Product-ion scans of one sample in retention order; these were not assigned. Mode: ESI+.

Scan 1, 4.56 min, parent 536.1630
moderate:
167.0546	221.0835	223.0625	341.0167	344.9749	359.0273
intense:
149.0442	281.0500	299.0606	415.0350

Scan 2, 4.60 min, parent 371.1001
faint:
111.0437	118.9831
moderate:
266.9980	268.9486	281.0501	299.0607	355.0675
intense:
116.9676	195.0351	285.0085

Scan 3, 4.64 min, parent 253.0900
moderate:
109.0565	165.1880	195.0966	197.1310	207.2021	209.0869	210.9977	236.1660
intense:
217.2245	235.1508

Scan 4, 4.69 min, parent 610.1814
moderate:
149.0442	239.0939	281.0498	299.0606	400.9835	415.0346	425.3251
intense:
221.0833	285.0084	355.0683

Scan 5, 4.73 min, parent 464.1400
faint:
383.2180	445.4951
moderate:
401.3057	419.2763	446.2642
intense:
447.1507

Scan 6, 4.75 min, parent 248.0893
faint:
180.1323	192.1980	220.0275
moderate:
205.9659	206.9919
intense:
202.9934	204.1103	204.9850	230.1737	231.1527

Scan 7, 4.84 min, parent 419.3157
faint:
376.7059	410.8453
moderate:
148.9265	356.1974	374.3348	401.0377	402.2973
intense:
127.0302	275.0102	293.0769

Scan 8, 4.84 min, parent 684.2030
moderate:
239.0939	299.0602
intense:
149.0443	221.0832	225.0419	285.0083	341.0165	355.0685	359.0271	429.0875

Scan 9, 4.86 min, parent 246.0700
moderate:
158.0216	186.0527	201.0159
intense:
203.0315	246.0737

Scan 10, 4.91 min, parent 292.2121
faint:
94.9799	160.0305	210.2441	233.0710	274.1381
moderate:
113.0590	261.0646	274.1769	278.0673
intense:
262.0728

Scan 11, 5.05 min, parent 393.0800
faint:
149.0287	150.0352	239.2753	281.1332	337.8630	357.1768	374.6502
moderate:
154.8809	375.3624
intense:
336.9874

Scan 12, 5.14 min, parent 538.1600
moderate:
361.0234
intense:
149.0441	281.0499	282.0497	283.0468	299.0603	300.0606	301.0575	346.9724	417.0330

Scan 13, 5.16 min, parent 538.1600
faint:
519.7628
moderate:
281.0150	282.1954	283.0569
intense:
505.1148	521.0887

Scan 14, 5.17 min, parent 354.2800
faint:
119.0698	163.1322	266.9983
moderate:
285.0084
intense:
103.0750

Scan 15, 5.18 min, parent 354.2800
faint:
255.0925	291.1873	318.2185	319.2478
moderate:
266.9404	309.1807	336.2892
intense:
103.0618	175.0736	337.1777

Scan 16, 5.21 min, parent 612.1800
intense:
149.0443	221.0832	285.0086	286.0093	287.0056	301.0568	355.0681	356.0693	357.0656	402.9820

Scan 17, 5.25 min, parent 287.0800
moderate:
226.9760	231.0484	242.0904	245.2455	251.0210	255.3088	259.2469	270.2824
intense:
176.9706	269.2870

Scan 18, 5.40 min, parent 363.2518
faint:
305.0564	318.1564
moderate:
148.9262	265.1440	303.1692	327.2626	346.3013
intense:
99.0921	247.1414	345.1877

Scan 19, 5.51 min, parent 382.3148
moderate:
232.2504	301.2489	319.2370	322.1030
intense:
103.0188	175.0035	323.1929	337.1889	364.1963	365.2287

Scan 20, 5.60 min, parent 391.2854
faint:
346.2639	373.3086
moderate:
71.0988	167.0461
intense:
113.0428	148.9363	261.0737	279.1075

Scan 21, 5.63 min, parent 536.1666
moderate:
167.0546	221.0834	223.0625	341.0167	344.9751	359.0272
intense:
149.0442	281.0501	299.0607	415.0349

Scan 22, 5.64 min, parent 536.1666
intense:
281.0168	503.0920	519.1188

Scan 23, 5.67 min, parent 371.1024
faint:
149.0438	184.8548
moderate:
266.9972	268.9485	281.0493	299.0604	355.0682
intense:
116.9676	195.0350	285.0084

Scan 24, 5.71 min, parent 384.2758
moderate:
177.2278	307.2367
intense:
103.1426	163.1044	175.1008	325.1964	337.3221	339.1972	366.1790	367.2126

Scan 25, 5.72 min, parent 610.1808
moderate:
149.0442	239.0939	281.0502	299.0606	400.9828	415.0351	425.3245
intense:
221.0833	285.0085	355.0685

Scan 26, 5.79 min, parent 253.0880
moderate:
137.1503	179.1798	192.9482	197.0597	207.1618	209.1472	211.0165
intense:
194.9852	217.2256	235.1450

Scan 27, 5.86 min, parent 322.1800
faint:
248.0645	260.1116	277.8603	278.9810	280.2612
moderate:
203.0324	290.0086	304.1536	305.0338
intense:
277.0428

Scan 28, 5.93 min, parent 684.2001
moderate:
239.0942	285.0083	299.0605
intense:
149.0441	221.0831	225.0415	341.0161	355.0682	359.0269	429.0871

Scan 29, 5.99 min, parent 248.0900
faint:
90.0346	188.0294	192.1642	212.1140
moderate:
176.0648	203.0287	204.0491	230.0686	231.0866
intense:
205.0889

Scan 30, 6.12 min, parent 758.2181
intense:
149.0441	184.0724	221.0837	225.0418	281.0497	285.0084	299.0605	341.0156	344.9741	359.0273

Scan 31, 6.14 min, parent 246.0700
moderate:
158.0213	186.0526	201.0157
intense:
203.0313	246.0735

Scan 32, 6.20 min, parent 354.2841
faint:
339.0179
moderate:
266.9565	309.1088	336.2790
intense:
103.0288	175.0690	337.2606

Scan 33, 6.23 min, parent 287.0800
faint:
193.1413	241.3021
moderate:
175.1049	227.1159	242.2134	255.2248	259.2909	270.2041
intense:
177.0532	269.1636

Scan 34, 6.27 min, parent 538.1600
intense:
149.0441	151.0408	281.0498	282.0499	283.0470	299.0601	300.0608	301.0576	346.9719	417.0328

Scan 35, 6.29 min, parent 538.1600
faint:
282.0483	475.4083	493.2430	504.0031	521.7772
moderate:
281.0044	282.9699	520.3534
intense:
505.1124	521.0968

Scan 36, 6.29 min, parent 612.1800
moderate:
149.0441	223.0790	239.0930	287.0052	417.0327
intense:
221.0833	285.0079	355.0683	356.0692	357.0659

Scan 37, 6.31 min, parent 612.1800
faint:
221.0815	281.0534
moderate:
283.0335	427.3636	579.1879	594.3616	595.3362
intense:
355.0994	356.0690	357.0585

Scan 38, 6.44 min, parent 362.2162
faint:
305.1060
moderate:
148.9668	265.1487	289.1439	303.2226	318.2119	346.2104
intense:
99.1338	247.0353	345.2264

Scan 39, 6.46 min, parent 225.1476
moderate:
111.1328	123.0842	127.0625	137.0614	151.1068	165.1656	179.1264	197.1407
intense:
189.2021	207.0944

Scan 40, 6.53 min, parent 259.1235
moderate:
170.9918	173.0226	218.0322
intense:
200.9478	203.1771	215.1014	217.0511	227.1586	241.1547	242.1377

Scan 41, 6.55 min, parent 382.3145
moderate:
319.2695	322.2125	324.0161	336.6931	346.1569
intense:
103.0607	175.1673	337.3417	364.2370	365.2438

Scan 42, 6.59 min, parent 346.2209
faint:
229.1024	265.2194	288.0311	302.2216
moderate:
283.1971	328.2343	329.2482
intense:
113.0304	301.0966

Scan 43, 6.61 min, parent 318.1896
faint:
115.0774	169.0540	276.8623	283.2322
moderate:
113.0709	255.1408	258.1530	273.2959	300.2382
intense:
301.1592

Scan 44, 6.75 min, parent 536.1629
moderate:
167.0547	221.0833	223.0626	341.0168	344.9750	359.0273
intense:
149.0442	281.0501	299.0606	415.0349

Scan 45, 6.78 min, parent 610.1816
moderate:
149.0442	239.0939	281.0498	299.0605	400.9831	415.0353	425.3246
intense:
221.0833	285.0085	355.0685

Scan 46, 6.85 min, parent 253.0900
faint:
109.0972	197.2107	218.0384	236.0299
moderate:
169.1402	177.2081	217.1526
intense:
195.0342	210.9987	235.1726

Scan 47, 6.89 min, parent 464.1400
faint:
334.3634	383.0806	401.2484	404.0635	428.0475	445.4275
moderate:
419.3206	446.2671
intense:
447.1356

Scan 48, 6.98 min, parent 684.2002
moderate:
239.0934	285.0079	299.0601
intense:
149.0440	221.0830	225.0417	341.0161	355.0681	359.0269	429.0861

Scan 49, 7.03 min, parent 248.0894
faint:
140.9952	143.0108	188.0482	206.0790
moderate:
160.0171	169.0262	171.0420	203.0111
intense:
205.0268	248.0891

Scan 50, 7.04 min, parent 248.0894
faint:
124.1025	188.2292	203.0287	207.0323	221.7881
moderate:
157.1690	204.0752	230.1257	231.1606
intense:
204.9807

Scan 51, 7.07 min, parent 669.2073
moderate:
342.3805	483.3388	571.5338	581.2493	582.4164	609.5706	611.4538	613.2353
intense:
484.4281	651.4421

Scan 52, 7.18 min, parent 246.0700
faint:
159.0419
moderate:
158.0216	186.0528	201.0159
intense:
203.0315	246.0736

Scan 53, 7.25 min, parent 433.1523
moderate:
215.0817	223.0228	245.0259	322.8772	387.2561	388.1826
intense:
279.0819	320.9737	335.1842	377.0685

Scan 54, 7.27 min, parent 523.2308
moderate:
384.0117	462.8184	463.4951	506.1980	512.0914
intense:
465.1438	478.1782	504.4083	505.3430	514.6036

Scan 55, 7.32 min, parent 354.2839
faint:
291.1397	319.0355
moderate:
266.9961	309.2562	336.2822
intense:
103.0348	175.0648	337.2100

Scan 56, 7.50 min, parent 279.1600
moderate:
123.0514	137.0325	148.9242	167.0655	195.0476	209.1199	223.0810
intense:
205.0006	243.1595	261.1482

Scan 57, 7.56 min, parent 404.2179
moderate:
123.0094	136.9823	274.2762	319.1883	323.1255	344.1125
intense:
341.1346	359.3145	386.2532	387.2362

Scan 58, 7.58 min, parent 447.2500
faint:
259.0119	353.1859	361.0249
moderate:
335.0430
intense:
391.1053

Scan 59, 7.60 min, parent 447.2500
faint:
392.2383
moderate:
141.0627	289.1420	307.2653	343.0825	429.3777	430.3607
intense:
391.1321	431.1112

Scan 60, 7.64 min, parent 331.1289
moderate:
176.9229	227.0203	271.1023	314.0888
intense:
174.9547	231.0382	252.9501	254.9772	274.9980	313.2390

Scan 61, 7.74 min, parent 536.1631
moderate:
167.0546	221.0832	223.0621	341.0165	359.0267	415.0347
intense:
149.0441	281.0499	299.0604	344.9746

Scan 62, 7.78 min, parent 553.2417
moderate:
223.1308	370.2668	372.2399	489.8093	501.9746	509.4667	517.2935
intense:
495.3412	535.1920	536.3547

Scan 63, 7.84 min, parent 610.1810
moderate:
149.0440	239.0936	281.0498	299.0602	400.9825	415.0341	418.9938
intense:
221.0831	285.0082	355.0681

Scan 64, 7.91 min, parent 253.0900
moderate:
169.1088	177.0831	182.8882	193.2304	197.1949	207.2393	225.2004
intense:
195.0798	211.0427	235.1876

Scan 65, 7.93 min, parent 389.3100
moderate:
144.9879	311.2220	312.1998	329.3239	344.2085	371.2350
intense:
330.2478	332.1278	333.1118	389.3042

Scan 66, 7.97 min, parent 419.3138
faint:
106.8477	124.0367	201.0037	210.7523
moderate:
297.9483	301.1548	345.0378
intense:
149.0228	189.0302	245.0923

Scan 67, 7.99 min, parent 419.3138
moderate:
148.9543	245.1781	356.3129	359.2011	363.2089
intense:
127.1199	275.0857	293.1694	301.2054	401.2395

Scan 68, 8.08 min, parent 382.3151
faint:
338.1588
moderate:
297.8906	319.2098	346.3836	347.3035	365.1869
intense:
103.0524	175.0198	337.2873	364.2201

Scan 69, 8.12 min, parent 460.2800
moderate:
337.2859	379.2867	381.2594	387.1494	400.0622	443.3917
intense:
397.3134	405.1189	415.2188	442.1830

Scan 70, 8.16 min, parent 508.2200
faint:
303.1091	419.9031	427.3277	449.0617
moderate:
121.9730	421.3004	445.0936	490.1655	491.0871
intense:
463.1216

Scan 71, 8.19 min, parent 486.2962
faint:
387.1913
moderate:
331.1295
intense:
100.1118

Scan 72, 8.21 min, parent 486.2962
moderate:
315.2195	405.4307	426.1093	451.3321	468.2632	469.1106	477.4053
intense:
387.2445	423.3341	441.3284

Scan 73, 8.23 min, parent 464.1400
faint:
401.2414	404.2512	420.1761	445.4720
moderate:
407.0950	419.1929	446.2697	447.7227
intense:
408.1010	447.1001

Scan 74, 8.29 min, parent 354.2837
moderate:
266.9118	309.1306	336.3237
intense:
103.0236	175.0877	337.1894

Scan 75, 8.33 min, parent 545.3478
moderate:
425.2485	443.1238	469.2787	489.3287	536.8964
intense:
464.2079	482.2160	500.3378	527.4547	528.3078

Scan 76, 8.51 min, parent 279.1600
moderate:
137.1762	148.9864	209.1302	219.2253	223.2060	243.2140	251.0807	262.2250
intense:
205.0325	261.2349

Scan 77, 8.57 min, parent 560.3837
moderate:
183.9546	311.2730	479.3525	497.4203	500.2998	524.2151
intense:
487.3288	515.4000	542.3748	543.3409

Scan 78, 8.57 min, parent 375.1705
intense:
263.0457	319.1083	375.1708

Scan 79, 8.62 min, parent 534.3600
moderate:
375.1713	474.8687	488.2999	492.8808
intense:
376.1736	377.1762	432.2357	433.2385	489.3014	534.3593

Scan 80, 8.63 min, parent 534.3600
faint:
487.4269
moderate:
432.2355	433.2526
intense:
488.3498	489.3079

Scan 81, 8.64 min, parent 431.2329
faint:
210.9502	326.9815
moderate:
149.0439	208.9523	343.0144	361.0244
intense:
98.9838	263.0454	319.1079	375.1701

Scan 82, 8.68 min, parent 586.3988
moderate:
431.3324	488.2294	505.5405	523.4435	540.6536	541.5183	568.3313
intense:
487.4471	526.1630	569.5585

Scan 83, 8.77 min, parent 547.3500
moderate:
448.2751	484.4117	488.4102	489.4051	491.2637	515.2314
intense:
487.4214	502.3777	529.3530	530.4975

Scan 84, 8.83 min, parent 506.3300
faint:
196.0604	396.2964	494.6814
moderate:
375.1676	448.2093
intense:
376.1742	377.1765	432.2356	433.2388	489.3029

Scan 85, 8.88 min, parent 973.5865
faint:
263.0013	376.0270	488.2847	955.5029	973.5984
moderate:
319.1151
intense:
375.1703	431.1351	487.2442

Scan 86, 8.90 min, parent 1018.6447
moderate:
594.3190	702.5441	912.2028	960.1024	975.4331	1001.3525
intense:
531.2352	532.3278	962.7587	1000.7305

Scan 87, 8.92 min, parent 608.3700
moderate:
267.3242	423.4199	545.3874	552.3765	553.2459	567.2561
intense:
510.4668	563.3761	590.4860	591.4667

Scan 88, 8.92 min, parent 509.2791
faint:
397.1526
moderate:
453.2148	454.2181
intense:
509.2771

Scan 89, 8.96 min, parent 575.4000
moderate:
487.3074	499.2923	512.3983	516.1716	517.1501	529.3285	546.4739	557.5172
intense:
488.4396	530.3635

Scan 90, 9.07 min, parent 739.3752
moderate:
531.2314	583.3878	651.2612	722.2365
intense:
253.1150	554.5138	641.5222	679.5896	681.4159	721.2386

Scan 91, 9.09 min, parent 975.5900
moderate:
377.2084	957.7136
intense:
375.1839	376.2003	431.2040	432.2914	433.2117	487.3188	488.3491	489.3682

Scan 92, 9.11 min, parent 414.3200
moderate:
145.0316	193.1635	217.2635	235.2686	351.3492	396.3312	397.2914
intense:
211.1789	355.3126	369.1680

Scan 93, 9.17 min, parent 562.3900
moderate:
431.2630	481.3393	488.2835	499.3823	515.3909	544.4103	545.3235	553.7444
intense:
487.3879	517.2807

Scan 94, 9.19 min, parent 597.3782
intense:
454.3474	481.5405	534.5369	537.3468	540.2357	541.3468	551.6748	552.4356	579.3775	580.3163

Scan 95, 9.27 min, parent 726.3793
intense:
240.2877	364.2782	532.3725	541.3117	628.7605	639.2998	688.4841	690.4226	708.4796	724.5189

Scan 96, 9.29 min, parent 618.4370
moderate:
291.1614	520.6205	546.3434	555.2404	559.6592	601.3342
intense:
132.0455	560.3767	573.4236	600.4063

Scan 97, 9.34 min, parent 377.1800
faint:
117.0097	119.0847	284.2935	319.1086
moderate:
263.0454
intense:
264.0486	265.0508	320.1114	321.1139	377.1775

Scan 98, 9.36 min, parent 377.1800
faint:
265.0162	319.0951	332.2899
moderate:
359.2249
intense:
320.1052	321.1009

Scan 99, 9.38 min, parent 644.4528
moderate:
487.4386	581.5258	585.3839	599.3168	602.0248	626.3856	628.4444
intense:
600.3107	601.3000	627.2907

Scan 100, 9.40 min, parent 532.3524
faint:
319.1078
moderate:
532.3524
intense:
375.1705	431.2328	487.2951

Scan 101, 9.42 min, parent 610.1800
moderate:
149.0441	221.0832	239.0937	281.0499	285.0084	299.0606	400.9834	415.0352	425.3241
intense:
355.0683

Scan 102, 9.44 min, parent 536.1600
moderate:
167.0546	221.0831	223.0630	359.0267	378.1794
intense:
149.0442	281.0500	299.0605	344.9746	415.0350

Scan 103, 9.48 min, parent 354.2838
faint:
294.1329
moderate:
266.9690	309.2307	336.2912
intense:
103.0528	175.0490	337.2436

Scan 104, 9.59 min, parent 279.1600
faint:
123.1394	137.1593	219.1769	223.0388
moderate:
148.9903	167.0511	209.1821	243.2805	261.1682
intense:
205.0279

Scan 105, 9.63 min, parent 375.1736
intense:
263.0457	319.1083	375.1708

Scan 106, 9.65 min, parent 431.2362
faint:
210.9492	343.0151
moderate:
208.9520	263.0455	361.0244
intense:
98.9839	319.1082	375.1706

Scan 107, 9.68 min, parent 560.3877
moderate:
123.0956	479.5018	500.3609
intense:
443.3517	461.3644	487.2874	497.4296	515.4124	542.3633	543.4216

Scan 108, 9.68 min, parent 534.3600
moderate:
347.9215	375.1700	474.8684	492.8801	534.3593
intense:
376.1735	377.1766	432.2359	433.2393	489.3012

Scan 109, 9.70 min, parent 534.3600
faint:
431.3579	487.4977
moderate:
432.2693	433.2835	490.0155
intense:
488.3894	489.3083

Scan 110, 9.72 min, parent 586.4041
faint:
488.3076	556.2989
moderate:
431.1847	523.3674	526.3209	541.3898	545.2330	568.4648
intense:
487.2958	569.4128

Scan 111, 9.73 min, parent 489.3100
faint:
319.1078	432.2332
moderate:
320.1118	321.1137	375.1687	433.2398
intense:
376.1740	377.1770

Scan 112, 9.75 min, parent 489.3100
faint:
431.2428
moderate:
376.1897	377.1935
intense:
432.2958	433.2602

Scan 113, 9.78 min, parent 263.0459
moderate:
123.1027	163.0233	167.1700	189.1674	205.1047	217.2303	220.8194	221.9225	246.0544
intense:
245.1592

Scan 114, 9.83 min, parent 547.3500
faint:
442.2755
moderate:
362.3632	471.2668	488.3278	501.0593	538.1930
intense:
487.2309	502.2507	529.3774	530.3679

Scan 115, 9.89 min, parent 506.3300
faint:
100.1110	431.2228	502.8808
moderate:
375.1629	461.2216
intense:
376.1740	377.1767	432.2358	433.2386	489.3011

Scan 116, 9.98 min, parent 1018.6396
intense:
406.2596	562.0897	868.5701	878.5812	888.6757	893.8488	931.4651	936.9463	982.6003	1000.7767

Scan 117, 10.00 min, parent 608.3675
moderate:
535.4203	545.4557	552.3201	553.2853	564.4099
intense:
423.3518	550.3413	563.3434	590.4001	591.3188

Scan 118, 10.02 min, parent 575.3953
moderate:
403.1656	491.0695	532.8234	558.4667
intense:
404.4384	488.4228	512.4859	529.3763	530.4445	557.3722

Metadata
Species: Mus musculus
Acquired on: LTQ Orbitrap Velos
Preparation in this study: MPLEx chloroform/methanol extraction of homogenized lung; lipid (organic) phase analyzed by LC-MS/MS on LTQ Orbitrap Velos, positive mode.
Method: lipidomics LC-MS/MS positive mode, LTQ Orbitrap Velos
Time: 4 days
Material: lung
Treatment: mock infection (PBS)
Dataset: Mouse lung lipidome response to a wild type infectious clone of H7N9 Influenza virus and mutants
